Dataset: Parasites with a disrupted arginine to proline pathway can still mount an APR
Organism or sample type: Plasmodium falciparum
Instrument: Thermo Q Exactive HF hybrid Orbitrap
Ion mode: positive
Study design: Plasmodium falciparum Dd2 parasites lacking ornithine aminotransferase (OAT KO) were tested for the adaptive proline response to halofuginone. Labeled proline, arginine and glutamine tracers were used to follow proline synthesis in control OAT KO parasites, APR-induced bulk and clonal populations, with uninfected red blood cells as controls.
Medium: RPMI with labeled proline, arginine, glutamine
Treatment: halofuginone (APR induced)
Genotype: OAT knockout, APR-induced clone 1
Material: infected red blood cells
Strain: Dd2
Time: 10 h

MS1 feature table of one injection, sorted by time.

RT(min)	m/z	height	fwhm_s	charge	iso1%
7.34	124.087	8.2e5	2	-	-
7.35	636.423	2.0e6	4	1	34
7.35	187.225	9.2e5	3	-	-
7.35	78.173	7.6e5	4	-	-
7.35	658.405	4.7e5	6	1	32
7.35	78.174	4.4e5	4	-	-
7.35	727.562	4.2e5	7	-	-
7.36	216.085	8.7e5	5	-	-
7.36	141.000	5.0e5	2	-	-
7.37	146.165	8.5e5	1	-	-
7.38	74.096	3.6e6	2	1	4
7.38	196.170	2.5e6	3	-	-
7.38	701.558	1.7e6	4	1	43
7.38	146.165	1.0e6	1	-	-
7.38	104.107	7.6e5	3	1	5
7.38	689.558	7.0e5	3	1	38
7.38	622.407	3.8e5	3	1	35
7.39	198.185	3.2e6	1	1	1
7.39	90.977	1.5e6	1	-	-
7.39	90.977	3.1e6	2	-	-
7.40	100.076	2.1e6	3	-	-
7.41	74.096	3.1e6	2	1	6
7.41	227.955	1.5e6	1	-	-
7.41	158.027	1.3e6	2	-	-
7.41	141.000	5.1e5	3	1	9
7.41	793.543	8.4e5	4	1	50
7.41	723.540	6.7e5	3	1	41
7.41	711.540	5.5e5	3	1	40
7.42	104.107	4.6e5	2	-	-
7.43	697.524	8.7e5	3	1	46
7.43	269.126	6.0e5	3	1	18
7.43	194.115	4.5e5	6	-	-
7.44	216.923	1.3e6	2	-	-
7.44	80.948	4.6e5	2	-	-
7.45	669.371	6.6e5	6	-	-
7.47	85.648	4.1e5	6	-	-
7.47	668.869	2.7e6	6	1	15
7.47	364.930	1.6e6	7	-	-
7.47	771.351	1.6e6	6	2	118
7.47	500.905	1.3e6	7	-	-
7.47	295.942	1.3e6	8	-	-
7.47	737.358	1.2e6	5	2	58
7.47	703.364	1.2e6	6	1	15
7.47	704.866	8.1e5	6	-	-
7.47	107.727	6.3e5	8	-	-
7.47	70.540	6.2e5	7	-	-
7.47	78.094	5.8e5	6	-	-
7.47	107.728	5.2e5	7	-	-
7.47	90.731	4.6e5	7	-	-
7.47	635.376	4.5e5	2	-	-
7.47	70.541	4.0e5	7	-	-
7.47	600.882	3.9e5	5	-	-
7.47	78.095	3.9e5	6	-	-
7.48	703.865	2.3e6	6	-	-
7.48	568.892	9.9e5	7	-	-
7.48	296.942	6.6e5	6	-	-
7.48	218.151	3.8e5	7	-	-
7.49	432.917	2.0e6	7	1	10
7.49	92.981	6.1e5	7	-	-
7.50	499.904	3.5e6	7	-	-
7.50	160.968	7.5e5	9	-	-
7.50	90.730	5.9e5	8	-	-
7.50	226.933	5.8e5	3	-	-
7.50	226.889	4.3e5	7	-	-
7.50	636.880	9.5e5	7	1	18
7.50	158.960	8.2e5	5	-	-
7.50	132.003	7.2e5	4	-	-
7.50	362.912	7.2e5	7	-	-
7.50	430.896	6.4e5	6	-	-
7.50	226.929	4.8e5	1	-	-
7.51	226.945	3.0e6	4	-	-
7.51	91.980	1.6e6	8	-	-
7.52	226.946	3.1e6	2	-	-
7.52	158.968	5.7e5	4	-	-
7.52	226.931	4.1e5	2	-	-
7.52	226.956	2.8e6	8	-	-
7.54	158.968	4.6e5	4	-	-
7.54	430.931	3.9e5	4	-	-
7.55	196.170	1.7e6	3	-	-
7.57	102.128	9.5e5	5	-	-
7.58	196.170	1.9e6	2	-	-
7.58	100.076	1.9e6	2	-	-
7.59	74.096	3.0e6	2	-	-
7.60	187.225	9.0e5	6	-	-
7.60	124.087	7.0e5	7	-	-
7.61	74.096	3.9e6	2	-	-
7.61	126.137	3.6e6	1	-	-
7.61	118.123	6.0e5	2	-	-
7.61	158.027	1.4e6	6	-	-
7.62	80.131	2.4e6	2	-	-
7.62	162.050	4.0e5	3	-	-
7.63	306.075	2.3e6	4	1	8
7.63	226.945	8.4e5	3	-	-
7.63	442.049	4.4e5	4	1	12
7.63	660.420	4.1e5	5	1	50
7.63	374.062	3.8e5	3	-	-
7.63	118.086	5.8e5	6	-	-
7.63	238.088	5.4e5	4	-	-
7.64	80.131	3.2e6	2	1	4
7.64	158.027	1.2e6	2	-	-
